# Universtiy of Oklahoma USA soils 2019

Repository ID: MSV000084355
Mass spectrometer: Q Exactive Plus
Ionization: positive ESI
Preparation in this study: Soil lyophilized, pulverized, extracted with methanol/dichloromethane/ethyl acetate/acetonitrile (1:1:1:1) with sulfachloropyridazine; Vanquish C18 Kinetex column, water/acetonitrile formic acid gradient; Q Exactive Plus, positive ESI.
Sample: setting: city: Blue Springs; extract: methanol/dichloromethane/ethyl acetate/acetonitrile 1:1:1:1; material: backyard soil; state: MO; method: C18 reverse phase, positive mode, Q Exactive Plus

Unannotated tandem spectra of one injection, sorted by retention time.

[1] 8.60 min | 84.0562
[52.0437,3],[56.0502,41],[72.0195,3],[84.0560,100]

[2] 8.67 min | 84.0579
[56.0501,30],[57.0535,7],[84.0560,100]

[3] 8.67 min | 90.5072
[52.3567,5],[56.1629,5],[72.0814,100]

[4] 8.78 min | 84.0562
[56.0502,47],[57.0535,17],[84.0560,100]

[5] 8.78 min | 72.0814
[55.0183,3],[55.0550,34],[57.0580,8],[67.1064,2],[72.0813,100]

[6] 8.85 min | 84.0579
[56.0502,39],[57.0536,8],[84.0561,100]

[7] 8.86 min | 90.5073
[65.0393,5],[72.0814,100],[74.9616,4],[86.9065,5]

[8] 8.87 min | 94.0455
[62.0244,8],[71.0297,100],[74.8996,6],[80.0348,15]

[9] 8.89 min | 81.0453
[54.0346,100],[79.0549,12],[81.0452,92]

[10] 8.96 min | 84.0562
[50.0097,3],[56.0502,37],[57.0535,24],[84.0560,100]

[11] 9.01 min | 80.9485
[54.0346,100],[79.0547,7],[80.9484,19]

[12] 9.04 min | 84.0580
[56.0502,44],[57.0535,32],[84.0561,100]

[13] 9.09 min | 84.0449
[56.0502,35],[57.0536,31],[84.0449,100]

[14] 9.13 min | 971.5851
[203.1427,8],[219.1742,36],[301.1773,22],[369.2030,39],[371.2198,6],[413.2302,9],[427.2447,5],[443.2379,9],[459.2353,9],[635.3533,5],[677.3889,14],[694.3666,11],[703.4171,7],[733.4293,9],[734.4343,15],[895.5323,6],[897.5129,16],[915.5189,6],[923.5672,8],[938.5862,100],[953.5775,5],[971.5839,85]

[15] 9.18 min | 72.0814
[53.0393,1],[55.0186,2],[55.0550,30],[57.0579,11],[62.0221,1],[70.0658,1],[72.0813,100]

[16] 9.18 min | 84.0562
[53.0205,2],[56.0502,52],[57.0535,81],[57.8886,2],[84.0560,100]

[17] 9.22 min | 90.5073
[61.0099,6],[70.0656,7],[72.0813,100]

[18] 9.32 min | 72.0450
[54.0345,3],[55.0186,6],[55.0549,100],[56.0501,3],[57.0580,34],[67.0846,3],[72.0449,60]

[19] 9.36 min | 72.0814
[53.0393,1],[54.0346,1],[55.0185,3],[55.0550,29],[56.0502,1],[57.0580,11],[70.0655,1],[72.0813,100]

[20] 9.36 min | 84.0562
[56.0502,64],[57.0535,100],[69.9522,4],[69.9564,6],[84.0562,80]

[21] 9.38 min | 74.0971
[56.0502,18],[57.0343,1],[57.0705,3],[74.0969,100]

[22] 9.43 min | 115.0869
[55.0550,8],[56.0502,51],[57.0494,6],[59.0372,47],[59.0609,7],[67.0298,10],[69.0706,13],[70.0656,11],[72.0814,28],[73.0766,100],[74.0605,8],[80.0578,9],[82.0532,10],[83.0610,7],[85.0399,6],[97.0764,12],[98.0604,7],[115.0868,31]

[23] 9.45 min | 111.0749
[57.9354,1],[68.0501,3],[69.0453,2],[70.0294,4],[70.0406,3],[70.0657,27],[78.9995,5],[83.0609,4],[88.0046,100],[94.0656,2],[97.0099,58],[98.9619,2],[100.0148,4],[106.0150,5],[111.0749,17]

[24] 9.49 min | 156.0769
[55.0551,3],[56.0502,6],[58.0659,18],[59.0610,5],[68.0500,5],[69.0453,24],[72.0813,4],[95.0608,3],[97.0765,10],[98.0478,11],[98.0967,4],[110.0715,100],[111.0918,2],[112.0871,3],[113.1078,2],[114.0663,14],[139.0739,11],[139.0855,2],[156.0806,55]

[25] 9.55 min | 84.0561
[56.0502,55],[57.0474,13],[57.0535,100],[67.0296,1],[84.0562,63]

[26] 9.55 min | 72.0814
[53.0393,2],[54.0346,1],[55.0185,3],[55.0549,28],[56.0501,2],[57.0579,10],[72.0813,100]

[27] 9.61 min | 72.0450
[53.0393,3],[54.0345,3],[55.0185,10],[55.0550,100],[56.0502,9],[57.0580,33],[72.0449,51]

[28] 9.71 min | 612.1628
[67.0554,7],[70.0673,6],[70.9421,7],[73.0475,8],[75.9295,7],[91.0578,46],[114.0733,12],[184.0888,8],[207.2002,7],[223.0630,38],[225.0429,100],[227.0214,15],[281.0494,12],[283.0284,12],[285.0101,30],[297.0822,35],[299.0611,99],[355.0692,43]

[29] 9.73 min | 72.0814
[53.0393,1],[54.0345,2],[55.0185,2],[55.0549,28],[56.0501,2],[57.0580,10],[70.0656,1],[72.0813,100]

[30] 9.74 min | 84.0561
[56.0502,54],[57.0535,100],[67.0297,2],[67.0548,2],[84.0562,53]
